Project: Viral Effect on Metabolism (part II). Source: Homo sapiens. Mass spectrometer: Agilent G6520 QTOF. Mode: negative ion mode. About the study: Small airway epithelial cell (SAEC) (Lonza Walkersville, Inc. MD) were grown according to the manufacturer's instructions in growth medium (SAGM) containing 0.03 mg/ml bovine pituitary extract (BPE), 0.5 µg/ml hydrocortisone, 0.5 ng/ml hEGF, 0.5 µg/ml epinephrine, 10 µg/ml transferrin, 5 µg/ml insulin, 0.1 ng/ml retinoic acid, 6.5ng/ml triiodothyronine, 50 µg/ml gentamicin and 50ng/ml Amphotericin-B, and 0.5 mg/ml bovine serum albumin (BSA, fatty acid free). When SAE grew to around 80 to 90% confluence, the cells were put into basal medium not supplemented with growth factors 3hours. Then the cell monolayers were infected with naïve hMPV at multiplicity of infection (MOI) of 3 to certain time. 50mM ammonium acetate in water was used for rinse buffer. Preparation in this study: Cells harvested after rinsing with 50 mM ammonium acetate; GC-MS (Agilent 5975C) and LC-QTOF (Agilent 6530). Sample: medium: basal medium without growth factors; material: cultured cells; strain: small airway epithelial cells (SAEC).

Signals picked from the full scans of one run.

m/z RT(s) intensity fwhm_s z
199.063 409 1.3e3 46 -
377.191 409 1.2e3 20 -
461.281 409 1.2e3 6 -
287.101 410 2.2e3 59 -
383.117 410 1.6e3 12 -
277.052 410 1.2e3 8 -
248.050 411 2.1e3 17 -
263.100 411 1.7e3 25 -
447.274 411 1.5e3 14 -
157.033 411 1.3e3 15 -
195.047 411 1.2e3 13 -
381.085 412 1.7e3 19 -
254.023 412 1.4e3 64 -
267.146 413 1.7e3 48 -
127.004 413 1.4e3 19 -
447.265 413 1.4e3 8 -
261.122 413 1.2e3 15 -
131.071 413 1.1e3 15 -
258.921 413 1.1e3 29 -
121.028 414 1.8e3 25 -
176.984 414 1.6e3 134 -
129.055 414 1.6e3 16 -
301.075 414 1.2e3 18 -
185.155 414 1.1e3 6 -
285.261 416 1.4e3 30 -
269.246 417 2.0e3 132 -
257.045 417 1.7e3 11 -
165.022 417 1.6e3 111 -
307.019 417 1.6e3 11 -
261.125 417 1.5e3 102 -
312.989 417 1.2e3 41 -
122.968 417 1.2e3 25 -
277.059 417 1.1e3 9 -
276.050 418 1.4e3 26 -
301.069 418 1.3e3 12 -
461.290 418 1.3e3 49 -
216.076 419 1.3e3 27 -
459.307 419 1.2e3 67 -
327.015 420 1.8e3 38 -
294.181 421 1.4e3 200 -
443.091 421 1.2e3 43 -
196.994 422 1.9e3 28 -
365.255 422 1.6e3 30 -
418.250 422 1.1e3 77 -
244.986 423 1.4e3 91 -
212.072 425 1.3e3 69 -
250.038 425 1.1e3 16 -
132.998 427 2.1e3 76 -
289.070 427 1.4e3 4 -
289.119 427 1.2e3 11 -
234.051 427 1.2e3 16 -
265.025 427 1.2e3 48 -
272.088 428 1.2e3 49 -
178.974 429 1.5e3 12 -
352.087 429 1.4e3 24 -
461.283 429 1.2e3 8 -
369.102 430 1.2e3 74 -
341.029 431 1.8e3 63 -
103.004 431 1.2e3 12 -
447.266 434 1.6e3 17 -
195.048 435 1.4e3 12 -
241.073 436 2.2e3 150 -
217.024 436 1.6e3 28 -
145.032 436 1.4e3 14 -
276.052 437 1.4e3 20 -
178.977 437 1.4e3 9 -
301.070 437 1.1e3 50 -
437.106 437 1.1e3 17 -
263.103 438 1.8e3 10 -
178.045 438 1.3e3 13 -
289.072 438 1.2e3 18 -
316.065 440 1.5e3 12 -
423.096 440 1.2e3 48 -
215.044 441 1.3e3 12 -
117.000 441 1.1e3 104 -
269.045 442 1.5e3 40 -
418.246 442 1.2e3 6 -
347.012 444 1.6e3 70 -
383.119 444 1.5e3 101 -
344.993 444 1.4e3 24 -
273.096 445 2.3e3 144 -
235.046 445 1.5e3 29 -
267.091 445 1.3e3 26 -
352.091 445 1.3e3 21 -
165.025 445 1.3e3 11 -
339.194 445 1.2e3 14 -
239.056 446 2.2e3 147 -
195.044 446 1.4e3 37 -
185.154 446 1.2e3 190 -
186.975 447 1.7e3 39 -
257.047 447 1.6e3 43 -
155.948 447 1.6e3 70 -
276.049 447 1.6e3 13 -
463.282 447 1.2e3 29 -
254.075 448 1.7e3 102 -
307.018 448 1.6e3 16 -
388.134 448 1.4e3 60 -
256.035 449 1.3e3 15 -
386.817 449 1.3e3 240 -
277.048 450 1.3e3 8 -
